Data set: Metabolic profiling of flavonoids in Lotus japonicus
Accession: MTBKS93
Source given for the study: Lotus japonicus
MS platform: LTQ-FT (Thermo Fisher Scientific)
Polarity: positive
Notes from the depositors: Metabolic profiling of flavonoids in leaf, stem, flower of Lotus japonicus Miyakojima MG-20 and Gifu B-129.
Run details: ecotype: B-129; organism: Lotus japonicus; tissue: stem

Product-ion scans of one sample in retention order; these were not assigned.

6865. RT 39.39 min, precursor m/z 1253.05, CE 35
[421.53, 13]; [439.40, 27]; [457.32, 25]; [579.29, 8]; [597.34, 14]; [614.78, 6]; [615.41, 49]; [621.02, 7]; [632.43, 5]; [633.06, 30]; [651.00, 10]; [764.80, 4]; [768.94, 5]; [782.95, 8]; [813.16, 6]; [1090.95, 3]; [1107.04, 100]

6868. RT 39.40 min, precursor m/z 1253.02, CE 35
[421.41, 17]; [439.20, 35]; [457.26, 40]; [475.02, 3]; [571.08, 5]; [579.33, 8]; [589.20, 5]; [597.26, 17]; [614.71, 14]; [615.36, 55]; [621.20, 8]; [632.88, 39]; [651.07, 15]; [746.76, 4]; [764.85, 9]; [769.06, 3]; [783.12, 9]; [797.05, 4]; [813.12, 7]; [926.84, 5]; [1106.53, 8]; [1107.19, 100]

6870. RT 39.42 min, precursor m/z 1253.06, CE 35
[421.36, 19]; [439.26, 28]; [456.65, 4]; [457.31, 25]; [571.30, 5]; [579.47, 7]; [588.95, 4]; [597.45, 15]; [606.74, 6]; [615.33, 57]; [620.91, 7]; [632.92, 38]; [650.85, 6]; [747.04, 3]; [764.20, 3]; [764.98, 3]; [769.06, 4]; [778.87, 3]; [782.94, 10]; [797.07, 3]; [812.98, 7]; [1107.04, 100]

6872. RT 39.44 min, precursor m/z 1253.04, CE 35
[421.34, 20]; [439.24, 31]; [457.22, 37]; [579.27, 6]; [588.93, 6]; [597.37, 20]; [615.25, 57]; [621.06, 8]; [632.47, 7]; [633.09, 34]; [650.82, 10]; [764.90, 8]; [768.96, 5]; [782.88, 6]; [794.88, 6]; [796.75, 5]; [812.93, 6]; [914.99, 4]; [926.95, 5]; [944.96, 4]; [1106.52, 7]; [1107.17, 100]

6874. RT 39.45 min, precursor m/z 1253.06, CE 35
[403.33, 5]; [421.35, 14]; [439.25, 33]; [457.34, 35]; [571.23, 5]; [579.25, 7]; [589.00, 6]; [597.24, 16]; [615.18, 52]; [620.96, 6]; [632.94, 35]; [650.55, 3]; [651.16, 7]; [764.43, 4]; [765.15, 4]; [768.56, 4]; [782.81, 7]; [797.14, 3]; [813.10, 6]; [1107.04, 100]

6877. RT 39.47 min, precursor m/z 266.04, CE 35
[248.61, 9]; [249.21, 100]

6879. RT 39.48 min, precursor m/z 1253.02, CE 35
[421.32, 16]; [439.26, 34]; [457.23, 36]; [571.29, 6]; [579.43, 6]; [588.57, 3]; [597.17, 17]; [602.95, 3]; [606.98, 3]; [614.68, 9]; [615.31, 53]; [621.01, 4]; [632.46, 9]; [633.09, 31]; [651.00, 14]; [764.85, 4]; [768.94, 7]; [782.89, 7]; [812.84, 9]; [914.87, 5]; [1091.12, 5]; [1107.01, 100]

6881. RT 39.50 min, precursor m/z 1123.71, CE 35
[863.54, 3]; [994.57, 8]; [995.65, 4]; [1037.70, 3]; [1065.64, 100]; [1066.60, 55]; [1067.59, 21]; [1095.56, 3]; [1105.63, 20]; [1106.60, 16]; [1107.66, 5]

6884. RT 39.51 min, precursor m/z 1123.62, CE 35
[994.60, 7]; [995.60, 5]; [1037.71, 4]; [1038.67, 3]; [1065.66, 100]; [1066.64, 61]; [1067.63, 20]; [1105.69, 22]; [1106.68, 17]; [1107.78, 4]

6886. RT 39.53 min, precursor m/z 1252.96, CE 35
[421.27, 18]; [438.73, 4]; [439.33, 34]; [457.16, 51]; [579.16, 6]; [588.91, 5]; [597.30, 31]; [606.70, 9]; [615.25, 82]; [621.02, 9]; [632.97, 47]; [650.36, 4]; [651.03, 12]; [764.36, 6]; [768.93, 6]; [782.74, 6]; [796.95, 8]; [812.96, 7]; [926.87, 9]; [929.08, 4]; [1106.44, 27]; [1107.10, 100]

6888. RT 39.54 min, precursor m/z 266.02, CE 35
[249.03, 100]

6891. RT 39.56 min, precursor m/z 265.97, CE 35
[249.05, 100]

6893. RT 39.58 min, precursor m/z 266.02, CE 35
[249.02, 100]

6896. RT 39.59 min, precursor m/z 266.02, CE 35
[249.03, 100]

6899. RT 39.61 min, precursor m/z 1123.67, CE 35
[994.49, 7]; [995.60, 4]; [1065.59, 100]; [1066.66, 60]; [1067.61, 20]; [1095.63, 4]; [1105.60, 23]; [1106.60, 14]; [1107.72, 5]

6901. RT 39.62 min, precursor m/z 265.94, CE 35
[249.07, 100]

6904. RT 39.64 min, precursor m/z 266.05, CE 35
[249.08, 100]

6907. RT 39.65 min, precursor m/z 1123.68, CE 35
[994.55, 7]; [995.64, 5]; [1065.66, 100]; [1066.63, 58]; [1067.63, 16]; [1105.65, 24]; [1106.68, 14]; [1107.69, 4]

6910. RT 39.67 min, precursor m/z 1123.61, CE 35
[994.55, 6]; [995.60, 4]; [1037.61, 5]; [1038.61, 3]; [1065.67, 100]; [1066.63, 57]; [1067.62, 17]; [1105.64, 23]; [1106.70, 17]; [1107.72, 5]

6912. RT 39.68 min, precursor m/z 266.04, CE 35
[249.01, 100]

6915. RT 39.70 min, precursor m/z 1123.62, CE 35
[994.59, 7]; [995.57, 5]; [1065.64, 100]; [1066.63, 60]; [1067.72, 18]; [1095.69, 4]; [1105.62, 21]; [1106.69, 14]; [1107.77, 4]

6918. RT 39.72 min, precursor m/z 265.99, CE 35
[244.15, 3]; [248.98, 100]

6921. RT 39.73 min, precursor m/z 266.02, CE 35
[249.10, 100]

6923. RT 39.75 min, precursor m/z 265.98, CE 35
[244.05, 3]; [249.05, 100]

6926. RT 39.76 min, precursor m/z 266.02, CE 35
[249.08, 100]

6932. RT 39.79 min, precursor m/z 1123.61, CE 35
[994.63, 7]; [995.67, 4]; [1037.76, 5]; [1065.61, 100]; [1066.65, 61]; [1067.62, 19]; [1095.58, 3]; [1105.65, 23]; [1106.61, 16]; [1107.79, 4]

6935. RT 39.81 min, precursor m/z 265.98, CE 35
[249.14, 100]

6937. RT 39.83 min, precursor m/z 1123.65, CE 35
[863.66, 3]; [994.63, 6]; [995.60, 5]; [1065.60, 100]; [1066.61, 60]; [1067.73, 20]; [1095.58, 3]; [1096.60, 3]; [1105.64, 22]; [1106.60, 16]; [1107.74, 4]

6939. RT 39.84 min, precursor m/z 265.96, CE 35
[249.08, 100]

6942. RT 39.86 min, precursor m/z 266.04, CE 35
[249.04, 100]

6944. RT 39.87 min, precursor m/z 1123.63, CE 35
[994.61, 8]; [995.62, 4]; [1065.58, 100]; [1066.63, 63]; [1067.63, 19]; [1095.62, 4]; [1105.67, 23]; [1106.61, 15]; [1107.59, 5]

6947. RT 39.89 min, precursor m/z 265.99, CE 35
[249.06, 100]

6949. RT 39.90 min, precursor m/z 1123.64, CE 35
[994.57, 8]; [995.50, 5]; [1037.63, 4]; [1065.59, 100]; [1066.63, 62]; [1067.63, 17]; [1105.63, 24]; [1106.61, 16]; [1107.73, 4]

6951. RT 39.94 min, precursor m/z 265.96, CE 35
[249.12, 100]

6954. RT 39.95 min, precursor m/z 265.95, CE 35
[249.02, 100]

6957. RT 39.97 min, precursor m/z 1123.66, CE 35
[994.58, 7]; [995.61, 5]; [1037.71, 3]; [1065.62, 100]; [1066.57, 59]; [1067.62, 19]; [1095.37, 3]; [1105.65, 23]; [1106.67, 17]; [1107.69, 5]

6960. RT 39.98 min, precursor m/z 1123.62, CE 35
[994.50, 8]; [995.53, 4]; [1037.60, 5]; [1065.66, 100]; [1066.67, 62]; [1067.71, 19]; [1095.70, 4]; [1105.67, 23]; [1106.66, 14]; [1107.72, 4]

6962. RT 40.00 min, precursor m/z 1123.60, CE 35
[994.65, 8]; [995.59, 4]; [1037.61, 3]; [1065.62, 100]; [1066.61, 66]; [1067.60, 19]; [1095.66, 4]; [1105.65, 25]; [1106.65, 16]; [1107.68, 5]

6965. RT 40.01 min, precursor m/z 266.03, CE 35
[249.02, 100]

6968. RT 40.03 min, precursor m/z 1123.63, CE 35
[994.56, 6]; [995.53, 5]; [1037.60, 4]; [1065.61, 100]; [1066.62, 57]; [1067.69, 17]; [1105.66, 22]; [1106.68, 15]; [1107.76, 5]

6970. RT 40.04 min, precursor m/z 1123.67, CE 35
[994.59, 7]; [995.65, 4]; [1065.61, 100]; [1066.65, 59]; [1067.62, 19]; [1095.62, 4]; [1105.68, 24]; [1106.63, 15]; [1107.78, 5]

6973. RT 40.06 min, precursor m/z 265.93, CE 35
[249.13, 100]

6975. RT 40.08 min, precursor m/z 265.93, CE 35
[249.08, 100]

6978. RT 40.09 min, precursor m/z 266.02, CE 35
[249.05, 100]

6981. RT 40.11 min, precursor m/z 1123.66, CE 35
[994.61, 8]; [995.59, 4]; [1037.66, 3]; [1065.65, 100]; [1066.66, 63]; [1067.59, 20]; [1095.72, 3]; [1105.68, 27]; [1106.70, 17]; [1107.78, 5]

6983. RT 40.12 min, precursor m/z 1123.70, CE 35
[994.58, 9]; [995.61, 5]; [1037.60, 4]; [1038.71, 3]; [1065.60, 100]; [1066.67, 61]; [1067.62, 18]; [1095.56, 4]; [1105.61, 22]; [1106.64, 15]; [1107.72, 6]

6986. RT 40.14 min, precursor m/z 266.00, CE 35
[249.02, 100]

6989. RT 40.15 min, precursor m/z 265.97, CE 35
[249.07, 100]

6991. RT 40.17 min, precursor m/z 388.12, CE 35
[127.12, 10]; [189.01, 8]; [200.99, 3]; [213.17, 29]; [214.19, 5]; [231.02, 68]; [232.14, 6]; [248.15, 6]; [249.03, 28]; [266.05, 8]; [317.07, 8]; [334.97, 100]; [336.02, 16]; [352.36, 3]; [353.04, 19]

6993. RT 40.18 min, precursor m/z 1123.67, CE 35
[994.65, 8]; [995.66, 4]; [1037.69, 4]; [1065.62, 100]; [1066.61, 59]; [1067.60, 19]; [1095.56, 3]; [1105.66, 26]; [1106.65, 14]; [1107.72, 6]

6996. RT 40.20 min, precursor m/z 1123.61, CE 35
[994.59, 7]; [995.63, 4]; [1037.54, 3]; [1038.68, 4]; [1065.61, 100]; [1066.59, 62]; [1067.57, 17]; [1105.64, 26]; [1106.63, 16]; [1107.70, 5]

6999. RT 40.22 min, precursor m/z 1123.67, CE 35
[994.59, 7]; [995.65, 5]; [1065.64, 100]; [1066.63, 60]; [1067.60, 18]; [1095.79, 3]; [1105.65, 24]; [1106.67, 14]; [1107.72, 5]

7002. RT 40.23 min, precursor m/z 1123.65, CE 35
[994.55, 7]; [995.58, 4]; [1037.63, 5]; [1065.65, 100]; [1066.63, 61]; [1067.66, 23]; [1095.74, 4]; [1105.67, 24]; [1106.68, 18]; [1107.64, 6]

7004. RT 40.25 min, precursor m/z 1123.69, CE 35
[994.61, 8]; [995.58, 6]; [1037.60, 3]; [1065.65, 100]; [1066.64, 63]; [1067.62, 19]; [1095.63, 4]; [1105.65, 17]; [1106.64, 16]; [1107.76, 5]

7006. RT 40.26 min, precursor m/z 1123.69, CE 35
[994.65, 7]; [995.62, 5]; [1037.51, 4]; [1065.62, 100]; [1066.59, 69]; [1067.59, 19]; [1095.64, 4]; [1105.67, 28]; [1106.63, 17]; [1107.66, 5]

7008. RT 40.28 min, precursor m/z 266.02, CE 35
[249.02, 100]

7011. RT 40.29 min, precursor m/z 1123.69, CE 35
[994.55, 7]; [995.58, 5]; [1037.63, 3]; [1065.65, 100]; [1066.64, 56]; [1067.75, 20]; [1105.68, 21]; [1106.66, 13]; [1107.79, 5]

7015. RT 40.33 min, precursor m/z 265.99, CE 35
[249.07, 100]

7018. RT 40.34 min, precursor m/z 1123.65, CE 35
[994.59, 8]; [995.58, 4]; [1037.63, 4]; [1065.64, 100]; [1066.65, 62]; [1067.62, 18]; [1095.64, 3]; [1105.65, 23]; [1106.66, 15]; [1107.77, 5]

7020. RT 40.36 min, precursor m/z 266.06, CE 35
[249.07, 100]

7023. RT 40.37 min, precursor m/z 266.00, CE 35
[249.10, 100]

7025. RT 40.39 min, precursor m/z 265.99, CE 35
[249.10, 100]

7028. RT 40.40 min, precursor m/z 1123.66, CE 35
[994.56, 8]; [995.54, 4]; [1037.64, 4]; [1065.64, 100]; [1066.65, 54]; [1067.59, 20]; [1105.66, 22]; [1106.66, 15]; [1107.80, 4]
